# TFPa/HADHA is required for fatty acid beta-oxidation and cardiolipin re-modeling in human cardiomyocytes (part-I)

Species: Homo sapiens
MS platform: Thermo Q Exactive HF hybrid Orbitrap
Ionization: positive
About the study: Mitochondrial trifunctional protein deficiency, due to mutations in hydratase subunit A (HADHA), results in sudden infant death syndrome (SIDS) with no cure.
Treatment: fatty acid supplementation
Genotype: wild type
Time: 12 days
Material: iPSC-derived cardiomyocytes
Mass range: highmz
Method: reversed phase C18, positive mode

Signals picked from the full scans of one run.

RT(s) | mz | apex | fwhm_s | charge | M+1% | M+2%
253 | 1596.073 | 1.4e5 | 2 | 1 | 108 | -
253 | 1584.006 | 1.4e5 | 3 | 1 | 71 | 57
253 | 1538.949 | 1.2e5 | 2 | - | - | -
253 | 1520.045 | 1.1e5 | 2 | - | - | -
253 | 1316.756 | 1.0e5 | 2 | - | - | -
253 | 1542.024 | 9.6e4 | 3 | - | - | -
253 | 1539.802 | 9.4e4 | 5 | - | - | -
253 | 1582.039 | 7.6e4 | 1 | - | - | -
253 | 1796.101 | 6.9e4 | 4 | - | - | -
253 | 1566.014 | 6.3e4 | 2 | - | - | -
253 | 1327.479 | 6.1e4 | 2 | - | - | -
254 | 1605.988 | 1.6e5 | 2 | 1 | 93 | 64
254 | 1496.067 | 1.3e5 | 3 | 1 | 84 | -
254 | 1346.829 | 1.1e5 | 1 | - | - | -
254 | 1346.952 | 1.1e5 | 3 | - | - | -
254 | 1624.500 | 4.0e4 | 2 | - | - | -
254 | 1612.506 | 1.3e5 | 2 | 1 | 71 | 31
254 | 1539.086 | 8.8e4 | 5 | - | - | -
254 | 1999.273 | 7.3e4 | 1 | - | - | -
254 | 1609.498 | 7.1e4 | 2 | 1 | 100 | -
254 | 1601.003 | 7.1e4 | 2 | 2 | 177 | -
254 | 1638.982 | 5.5e4 | 2 | - | - | -
254 | 1347.452 | 5.1e4 | 7 | - | - | -
254 | 1599.978 | 5.1e4 | 2 | - | - | -
254 | 1598.505 | 4.9e4 | 1 | 1 | 65 | -
254 | 1241.222 | 4.4e4 | 2 | 1 | 66 | -
254 | 1987.778 | 4.3e4 | 1 | 1 | 107 | -
254 | 1988.283 | 4.3e4 | 1 | - | - | -
254 | 1621.960 | 4.1e4 | 2 | 1 | 117 | -
254 | 1639.477 | 3.9e4 | 1 | - | - | -
254 | 1211.742 | 3.7e4 | 1 | 2 | 153 | -
254 | 1669.963 | 1.1e5 | 2 | 1 | 103 | 98
254 | 1244.233 | 7.7e4 | 2 | 1 | 75 | -
254 | 1214.751 | 7.6e4 | 2 | 2 | 171 | -
254 | 1604.027 | 6.3e4 | 2 | 1 | 90 | -
254 | 1610.997 | 5.5e4 | 2 | - | - | -
254 | 1626.005 | 5.0e4 | 2 | 1 | 106 | -
254 | 1272.710 | 4.8e4 | 1 | 2 | 99 | -
254 | 1672.478 | 4.3e4 | 2 | 2 | 187 | -
254 | 1617.481 | 3.7e4 | 1 | 1 | 66 | 91
